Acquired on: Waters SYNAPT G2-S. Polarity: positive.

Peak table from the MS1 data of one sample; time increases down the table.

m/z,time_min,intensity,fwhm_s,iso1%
734.807,11.45,7.1e2,49,-
189.052,11.45,3.7e2,104,-
120.082,11.45,3.4e2,84,-
293.175,11.45,3.2e2,23,-
312.260,11.45,3.1e2,81,-
692.836,11.45,2.9e2,23,-
808.744,11.45,2.8e2,79,-
274.171,11.51,5.7e2,124,-
327.249,11.51,3.4e2,41,-
192.138,11.51,3.3e2,76,-
221.075,11.51,2.5e2,44,-
590.801,11.51,1.6e2,36,-
201.074,11.59,1.4e3,177,-
125.091,11.59,1.1e3,116,-
150.103,11.59,8.3e2,221,-
425.133,11.59,7.6e2,44,-
441.108,11.59,5.7e2,31,-
376.216,11.59,4.3e2,51,-
471.285,11.59,3.5e2,20,-
136.048,11.59,3.4e2,20,-
182.191,11.59,3.3e2,60,-
771.609,11.59,3.3e2,36,-
164.082,11.59,3.1e2,40,-
221.163,11.59,3.0e2,100,-
400.218,11.59,2.6e2,28,-
177.139,11.59,2.3e2,40,-
373.120,11.64,1.7e3,43,20
213.146,11.64,1.1e3,257,-
174.128,11.64,1.1e3,253,-
109.077,11.64,8.3e2,132,-
389.094,11.64,6.1e2,40,-
313.236,11.64,4.6e2,109,-
509.095,11.64,3.8e2,31,-
818.778,11.64,3.6e2,43,-
152.082,11.64,3.6e2,112,-
130.160,11.64,3.0e2,43,-
127.087,11.64,2.0e2,16,-
357.147,11.72,3.1e3,35,24
640.442,11.72,7.4e2,16,-
677.439,11.72,6.8e2,16,-
637.965,11.72,6.4e2,25,-
236.171,11.72,5.2e2,40,-
153.114,11.72,4.3e2,177,-
262.181,11.72,3.9e2,193,-
350.253,11.72,3.9e2,104,-
132.081,11.72,3.8e2,84,-
192.114,11.72,3.6e2,96,-
705.500,11.72,3.4e2,33,-
761.566,11.72,2.9e2,81,-
332.213,11.72,2.5e2,21,-
256.265,11.72,2.2e2,28,-
245.100,11.78,1.2e3,237,-
371.125,11.78,5.7e2,25,-
325.142,11.78,3.9e2,21,-
354.895,11.78,3.3e2,72,-
313.233,11.78,3.0e2,48,-
355.152,11.86,1.2e3,23,-
650.846,11.86,7.0e2,40,-
174.083,11.86,6.8e2,177,-
150.129,11.86,5.8e2,96,-
139.124,11.86,5.5e2,242,-
172.113,11.86,3.4e2,56,-
166.109,11.86,3.4e2,116,-
232.171,11.86,3.1e2,84,-
251.127,11.86,2.8e2,23,-
361.147,11.92,1.5e3,245,-
304.302,11.92,3.8e2,33,-
329.157,11.92,3.1e2,31,-
262.113,11.92,2.9e2,36,-
333.332,11.92,2.8e2,23,-
429.320,11.92,2.6e2,31,-
241.104,11.92,2.5e2,59,-
209.139,11.92,2.4e2,33,-
214.254,11.92,2.2e2,41,-
125.108,11.98,1.5e3,213,-
137.108,11.98,1.0e3,140,-
135.004,11.98,7.7e2,132,-
750.779,11.98,4.4e2,84,-
305.153,11.98,3.6e2,28,-
165.140,11.98,2.9e2,72,-
468.808,11.98,2.8e2,20,-
280.100,11.98,2.7e2,36,-
293.172,11.98,2.3e2,28,-
401.214,11.98,2.3e2,40,-
235.133,11.98,2.0e2,28,-
108.069,11.98,1.8e2,20,-
123.092,12.05,1.5e3,237,-
179.064,12.05,1.4e3,245,20
485.303,12.05,6.2e2,20,-
283.225,12.05,4.4e2,91,-
190.134,12.05,4.2e2,100,-
287.148,12.05,4.1e2,48,-
724.778,12.05,4.0e2,81,-
421.229,12.05,3.7e2,56,-
199.094,12.05,3.3e2,28,-
136.049,12.05,2.7e2,72,-
398.239,12.05,2.4e2,72,-
747.550,12.05,2.2e2,36,-
231.252,12.05,2.0e2,48,-
122.097,12.11,1.7e3,228,-
136.113,12.11,8.8e2,221,-
229.069,12.11,5.5e2,225,-
666.985,12.11,4.4e2,21,-
178.159,12.11,3.1e2,64,-
326.887,12.19,7.4e2,140,-
164.119,12.19,5.2e2,48,-
187.093,12.19,4.0e2,31,-
221.116,12.19,2.9e2,41,-
327.230,12.19,2.9e2,44,-
184.981,12.19,2.8e2,21,-
166.135,12.19,2.8e2,81,-
536.165,12.19,2.1e2,56,-
333.091,12.25,5.7e2,28,-
719.526,12.25,4.5e2,44,-
290.079,12.25,4.2e2,33,-
264.845,12.25,3.6e2,51,-
165.049,12.25,3.5e2,20,-
230.248,12.33,1.2e3,228,-
201.110,12.33,5.7e2,72,-
381.113,12.33,5.0e2,31,-
171.063,12.33,3.6e2,72,-
834.747,12.33,3.3e2,44,-
167.077,12.33,3.0e2,44,-
444.243,12.33,2.6e2,36,-
533.223,12.33,2.6e2,43,-
631.113,12.38,3.2e3,16,63
273.168,12.38,3.0e3,240,-
144.082,12.38,6.5e2,217,-
305.157,12.38,4.7e2,84,-
159.100,12.38,3.8e2,53,-
379.916,12.38,3.1e2,20,-
787.591,12.38,3.1e2,69,-
152.021,12.38,2.6e2,20,-
272.155,12.38,2.2e2,40,-
377.122,12.44,8.8e2,31,-
175.133,12.44,5.7e2,160,-
666.828,12.44,4.6e2,44,-
161.108,12.44,3.6e2,104,-
202.135,12.44,2.8e2,20,-
194.131,12.44,2.7e2,84,-
342.861,12.44,2.6e2,28,-
375.214,12.52,1.7e3,217,22
354.285,12.52,8.1e2,165,-
421.147,12.52,4.5e2,89,-
333.152,12.52,4.2e2,73,-
293.173,12.52,3.7e2,23,-
333.335,12.52,3.4e2,43,-
121.077,12.52,3.2e2,79,-
165.103,12.52,2.8e2,64,-
353.208,12.52,2.8e2,41,-
252.123,12.52,2.7e2,44,-
252.875,12.52,2.7e2,48,-
111.093,12.58,8.7e2,233,-
151.088,12.58,3.7e2,88,-
138.093,12.58,3.6e2,53,-
207.099,12.58,3.0e2,36,-
283.228,12.58,2.4e2,35,-
282.280,12.58,2.3e2,25,-
357.116,12.58,2.1e2,44,-
331.205,12.66,4.9e2,28,-
207.112,12.66,4.9e2,64,-
227.126,12.66,4.2e2,53,-
289.069,12.66,4.0e2,128,-
182.191,12.66,3.2e2,41,-
437.205,12.66,2.5e2,44,-
258.140,12.66,2.5e2,53,-
705.132,12.71,2.3e3,20,48
271.152,12.71,1.2e3,92,-
271.189,12.71,9.9e2,233,-
125.072,12.79,6.4e2,48,-
137.072,12.79,5.4e2,40,-
304.300,12.79,4.8e2,84,-
688.198,12.79,4.5e2,15,-
713.231,12.79,4.1e2,15,-
292.073,12.79,3.6e2,100,-
337.236,12.79,3.6e2,112,-
259.153,12.79,3.3e2,36,-
152.107,12.79,2.8e2,140,-
549.194,12.79,2.4e2,36,-
271.117,12.79,2.1e2,20,-
415.151,12.85,8.2e2,28,-
200.864,12.85,7.7e2,40,-
399.179,12.85,6.9e2,28,-
259.116,12.85,5.1e2,64,-
180.114,12.85,4.4e2,242,-
204.151,12.85,3.4e2,32,-
214.112,12.85,3.1e2,31,-
429.321,12.85,2.8e2,28,-
733.536,12.85,2.7e2,16,-
467.205,12.91,1.8e3,28,21
663.453,12.91,1.6e3,12,-
158.097,12.91,1.1e3,225,-
331.209,12.91,8.8e2,221,-
127.087,12.91,2.9e2,16,-
251.047,12.91,2.4e2,56,-
483.179,12.99,1.2e3,28,-
377.118,12.99,5.1e2,33,-
149.108,12.99,4.8e2,88,-
165.139,12.99,3.4e2,28,-
705.504,12.99,3.3e2,36,-
141.103,12.99,3.1e2,32,-
257.136,13.04,1.4e3,242,-
123.942,13.04,6.9e2,45,-
333.095,13.04,6.2e2,96,-
149.083,13.04,5.1e2,92,-
499.153,13.04,3.2e2,16,-
410.856,13.04,3.0e2,40,-
164.107,13.04,2.8e2,61,-
162.103,13.12,8.9e2,221,-
110.072,13.12,8.8e2,152,-
107.061,13.12,5.4e2,101,-
379.914,13.12,4.9e2,25,-
167.081,13.12,4.4e2,36,-
250.179,13.12,3.4e2,23,-
287.146,13.12,3.4e2,68,-
232.897,13.18,2.6e3,20,-
165.114,13.18,2.0e3,24,-
368.872,13.18,2.0e3,17,-
148.088,13.18,1.4e3,237,-
216.923,13.18,1.3e3,20,-
248.872,13.18,1.3e3,53,-
259.916,13.18,1.0e3,20,-
384.845,13.18,9.8e2,17,-
243.942,13.18,8.0e2,20,-
370.868,13.18,7.6e2,20,-
488.872,13.18,7.5e2,17,-
395.888,13.18,7.5e2,17,-
787.582,13.18,7.4e2,25,-
112.897,13.18,7.3e2,76,-
588.808,13.18,7.2e2,32,-
250.868,13.18,6.4e2,28,-
245.138,13.18,5.5e2,17,-
411.863,13.18,5.1e2,21,-
771.606,13.18,4.7e2,32,-
745.593,13.18,4.5e2,16,-
175.132,13.18,4.1e2,25,-
536.793,13.18,4.0e2,28,-
386.843,13.18,3.9e2,36,-
303.104,13.18,3.7e2,84,-
809.762,13.18,3.3e2,17,-
155.156,13.18,2.9e2,49,-
312.260,13.18,2.7e2,33,-
144.983,13.26,2.9e3,137,-
174.939,13.26,2.8e3,17,-
530.849,13.26,2.5e3,12,-
105.955,13.26,2.0e3,201,-
274.874,13.26,1.8e3,12,-
213.111,13.26,1.6e3,245,-
478.834,13.26,1.6e3,12,-
614.810,13.26,1.4e3,12,-
352.898,13.26,1.4e3,20,-
750.787,13.26,1.4e3,12,-
682.798,13.26,1.3e3,12,-
190.912,13.26,1.3e3,17,-
146.981,13.26,1.3e3,145,-
761.572,13.26,1.2e3,25,-
410.847,13.26,1.1e3,20,-
463.879,13.26,1.1e3,17,-
792.769,13.26,1.0e3,12,-
260.899,13.26,1.0e3,12,-
166.098,13.26,8.7e2,242,-
339.157,13.26,8.3e2,33,-
447.891,13.26,7.8e2,12,-
624.849,13.26,7.5e2,17,-
479.850,13.26,6.9e2,20,-
139.915,13.26,6.8e2,64,-
124.924,13.26,6.8e2,17,-
108.081,13.26,6.7e2,188,-
438.856,13.26,6.7e2,20,-
178.122,13.26,6.6e2,28,-
107.968,13.26,6.1e2,52,-
285.132,13.26,5.5e2,225,-
845.697,13.26,5.4e2,28,-
134.072,13.26,5.3e2,17,-
195.123,13.26,5.1e2,76,-
264.844,13.26,4.7e2,45,-
249.049,13.26,4.6e2,17,-
114.894,13.26,4.2e2,64,-
271.167,13.32,2.1e3,12,-
216.127,13.32,1.0e3,20,-
109.970,13.46,2.2e3,21,-
122.965,13.46,2.1e3,16,-
133.064,13.46,1.8e3,16,-
130.959,13.46,1.7e3,13,-
197.918,13.46,1.4e3,13,-
136.932,13.46,1.3e3,24,-
156.891,13.52,2.4e3,21,-
241.885,13.52,1.6e3,12,-
213.889,13.52,1.2e3,12,-
230.891,13.60,1.7e3,28,-
160.965,13.60,6.6e2,36,-
115.979,13.60,5.7e2,28,-
138.960,13.60,4.1e2,36,-
111.969,13.65,1.2e3,31,-
279.865,13.65,1.1e3,36,-
357.843,13.65,9.0e2,15,-
114.965,13.65,7.0e2,31,-
100.933,13.65,6.9e2,31,-
258.862,13.65,5.1e2,20,-
139.964,13.65,4.6e2,31,-
210.931,13.65,2.5e2,70,-
201.888,13.73,1.5e3,51,-
124.957,13.73,1.4e3,44,-
145.930,13.73,1.1e3,51,-
258.886,13.73,6.8e2,28,-
149.954,13.73,6.4e2,23,-
149.907,13.73,6.2e2,63,-
297.876,13.73,3.6e2,20,-
136.463,13.73,3.5e2,23,-
140.972,13.73,2.3e2,36,-
142.967,13.79,2.9e3,47,-
167.918,13.79,2.8e3,55,-
262.857,13.79,2.7e3,36,12
114.972,13.79,2.7e3,43,-
172.978,13.79,2.3e3,36,-
131.951,13.79,1.8e3,36,-
247.893,13.79,1.3e3,59,-
275.888,13.79,1.1e3,51,-
135.993,13.79,1.1e3,44,-
192.922,13.79,1.1e3,47,-
234.863,13.79,9.2e2,28,-
197.911,13.79,8.4e2,43,-
258.888,13.79,7.9e2,28,-
276.884,13.79,7.1e2,36,-
392.816,13.79,6.6e2,28,-
218.868,13.79,6.5e2,43,-
219.898,13.79,6.2e2,31,-
186.956,13.79,5.8e2,31,-
219.931,13.79,5.8e2,24,-
102.014,13.79,5.8e2,47,-
210.939,13.79,5.6e2,23,-
196.412,13.79,5.3e2,20,-
188.938,13.79,5.3e2,59,-
408.788,13.79,5.0e2,20,-
412.763,13.79,3.3e2,28,-
128.952,13.79,2.9e2,23,-
228.891,13.79,2.2e2,34,-
159.957,13.85,2.9e3,59,-
307.860,13.85,1.2e3,55,-
303.884,13.85,1.1e3,28,-
101.941,13.85,1.0e3,55,-
411.758,13.85,7.1e2,28,-
246.862,13.85,6.0e2,31,-
172.862,13.85,5.8e2,20,-
222.959,13.85,5.8e2,52,-
150.915,13.85,5.8e2,67,-
367.827,13.85,4.5e2,39,-
192.931,13.85,4.5e2,36,-
234.944,13.85,4.0e2,28,-
453.784,13.85,3.9e2,20,-
221.913,13.85,3.5e2,28,-
261.910,13.85,3.4e2,24,-
260.862,13.85,3.3e2,28,-
183.959,13.85,3.3e2,34,-
177.923,13.85,2.5e2,28,-
174.878,13.85,2.3e2,60,-
173.870,13.85,2.1e2,34,-
208.944,13.92,3.2e3,51,-
117.936,13.92,3.0e3,51,-
237.934,13.92,1.6e3,28,20
266.916,13.92,5.5e2,34,-
325.864,13.92,4.5e2,36,-
347.818,13.92,4.0e2,32,-
251.899,13.92,2.7e2,59,-
247.882,13.92,2.6e2,44,-
361.822,13.92,2.5e2,55,-
425.783,13.92,2.5e2,24,-
288.107,13.92,2.0e2,21,-
363.788,13.92,1.7e2,23,-
191.940,13.98,2.9e3,52,-
322.888,13.98,5.1e2,32,-
385.840,13.98,4.4e2,39,-
348.887,13.98,3.8e2,39,-
216.932,13.98,3.3e2,23,-
206.949,13.98,3.1e2,55,-
408.855,13.98,2.8e2,44,-
337.859,13.98,2.2e2,32,-
289.913,13.98,2.1e2,39,-
187.404,13.98,1.9e2,39,-
227.951,13.98,1.6e2,36,-
169.907,14.06,5.0e2,47,-
339.831,14.06,3.8e2,32,-
228.883,14.06,2.8e2,31,-
193.947,14.06,2.7e2,24,-
157.962,14.06,2.3e2,36,-
355.807,14.06,1.5e2,21,-
227.936,14.06,1.2e2,24,-
172.863,14.12,4.7e2,32,-
211.928,14.12,3.2e2,39,-
396.792,14.12,3.2e2,47,-
317.851,14.12,2.1e2,32,-
304.798,14.12,1.0e2,15,-
275.874,14.19,2.7e2,28,-
394.795,14.19,1.4e2,40,-
156.963,14.19,1.3e2,32,-
313.882,14.25,4.5e2,36,-
131.963,14.25,3.7e2,62,-
228.886,14.25,3.1e2,28,-
258.891,14.25,2.1e2,36,-
269.910,14.31,1.1e3,55,-
